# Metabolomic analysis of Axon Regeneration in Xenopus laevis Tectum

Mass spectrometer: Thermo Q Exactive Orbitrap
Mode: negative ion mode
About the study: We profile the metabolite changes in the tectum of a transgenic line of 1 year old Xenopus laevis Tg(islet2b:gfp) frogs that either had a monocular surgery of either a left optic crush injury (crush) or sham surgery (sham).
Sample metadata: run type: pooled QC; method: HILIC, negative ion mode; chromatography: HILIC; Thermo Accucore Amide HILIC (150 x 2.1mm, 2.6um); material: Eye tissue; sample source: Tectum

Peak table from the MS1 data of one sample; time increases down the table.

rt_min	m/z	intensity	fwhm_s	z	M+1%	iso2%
3.00	126.9041	8.6e3	7	-	-	-
3.00	272.0626	8.0e3	7	-	-	-
3.00	71.5204	8.0e3	5	-	-	-
3.00	409.1918	7.6e3	7	-	-	-
3.00	425.2050	7.5e3	4	-	-	-
3.00	170.0231	7.4e3	4	-	-	-
3.00	265.8512	7.3e3	8	-	-	-
3.00	789.5293	7.2e3	10	-	-	-
3.00	281.0994	5.8e3	7	-	-	-
3.01	105.0182	9.0e4	5	-	-	-
3.01	352.0730	6.1e4	15	-	-	-
3.01	336.0782	5.1e4	10	1	22	-
3.01	219.8552	4.8e4	5	-	-	-
3.01	102.9557	2.5e4	5	-	-	-
3.01	325.1846	2.2e4	5	-	-	-
3.01	87.7230	2.1e4	5	-	-	-
3.01	789.4873	2.1e4	8	-	-	-
3.01	130.9557	1.8e4	10	-	-	-
3.01	215.8683	1.8e4	5	-	-	-
3.01	789.5044	1.5e4	5	-	-	-
3.01	75.0075	1.4e4	5	-	-	-
3.01	223.8494	1.4e4	5	-	-	-
3.01	258.9850	1.4e4	8	-	-	-
3.01	87.7227	1.4e4	4	-	-	-
3.01	87.7243	1.1e4	7	-	-	-
3.01	302.0287	1.1e4	9	-	-	-
3.01	206.7886	9.6e3	6	-	-	-
3.01	248.9733	9.3e3	13	-	-	-
3.01	87.7204	6.5e3	8	-	-	-
3.03	267.9533	1.1e4	8	-	-	-
3.03	172.1182	7.6e3	12	-	-	-
3.03	484.2647	6.5e3	8	-	-	-
3.03	172.0581	5.7e3	12	-	-	-
3.05	112.9822	1.7e4	5	-	-	-
3.07	196.8110	1.1e5	5	-	-	-
3.07	134.0464	5.4e4	4	-	-	-
3.07	197.8032	4.9e4	12	-	-	-
3.07	172.0642	3.6e4	4	-	-	-
3.07	172.1100	3.2e4	10	-	-	-
3.07	172.0274	3.0e4	8	-	-	-
3.07	197.8121	2.9e4	29	-	-	-
3.07	172.0958	2.6e4	9	-	-	-
3.07	223.7985	2.6e4	8	-	-	-
3.07	172.1016	2.4e4	7	-	-	-
3.07	138.0187	1.4e4	13	-	-	-
3.07	180.0523	1.4e4	10	-	-	-
3.07	107.9847	1.4e4	9	-	-	-
3.07	302.0918	8.5e3	12	-	-	-
3.07	197.7796	7.8e3	8	-	-	-
3.07	118.9298	7.8e3	6	-	-	-
3.07	136.0274	6.1e3	17	-	-	-
3.07	112.9722	5.5e3	15	-	-	-
3.07	112.9909	4.2e3	19	-	-	-
3.08	162.9816	1.1e5	19	1	5	-
3.08	208.9875	9.4e3	28	-	-	-
3.10	91.0117	2.0e4	6	-	-	-
3.10	312.9732	6.0e3	10	-	-	-
3.15	112.9824	2.8e4	15	-	-	-
3.15	112.9866	2.0e4	16	-	-	-
3.15	84.9894	1.6e4	12	-	-	-
3.17	187.1003	5.2e3	8	-	-	-
3.17	215.0937	5.0e3	9	-	-	-
3.19	105.0182	1.8e5	6	-	-	-
3.19	173.0845	1.6e5	7	-	-	-
3.19	207.8365	1.4e5	4	-	-	-
3.19	205.8394	1.3e5	5	-	-	-
3.19	232.1091	1.0e5	6	-	-	-
3.19	128.9586	9.4e4	4	-	-	-
3.19	107.9928	8.5e4	3	-	-	-
3.19	196.8110	7.4e4	5	-	-	-
3.19	381.1607	7.2e4	4	-	-	-
3.19	164.8354	6.7e4	9	-	-	-
3.19	137.0081	6.7e4	4	-	-	-
3.19	197.0313	5.3e4	6	-	-	-
3.19	421.2272	5.2e4	6	-	-	-
3.19	209.8335	4.6e4	5	-	-	-
3.19	118.0136	4.4e4	4	-	-	-
3.19	300.0971	4.0e4	3	-	-	-
3.19	219.0906	3.7e4	6	-	-	-
3.19	180.9725	3.6e4	5	-	-	-
3.19	219.8552	2.8e4	4	-	-	-
3.19	135.9701	2.6e4	7	-	-	-
3.19	187.0024	2.3e4	6	-	-	-
3.19	321.1031	2.2e4	6	-	-	-
3.19	221.8523	2.2e4	4	-	-	-
3.19	172.1098	2.1e4	6	-	-	-
3.19	159.9936	1.4e4	7	-	-	-
3.19	87.7227	8.0e3	7	-	-	-
3.19	307.9611	7.7e3	6	-	-	-
3.19	108.9346	5.5e3	14	-	-	-
3.20	138.8592	3.0e4	5	-	-	-
3.20	172.0637	1.6e4	5	-	-	-
3.20	247.1283	1.4e4	7	-	-	-
3.20	172.1063	9.2e3	6	-	-	-
3.20	146.9075	7.3e3	9	-	-	-
3.20	179.9022	6.1e3	6	-	-	-
3.20	152.9247	5.6e3	9	-	-	-
3.22	156.0559	8.9e4	7	1	11	-
3.22	185.0217	2.7e4	5	-	-	-
3.22	172.0733	2.0e4	8	-	-	-
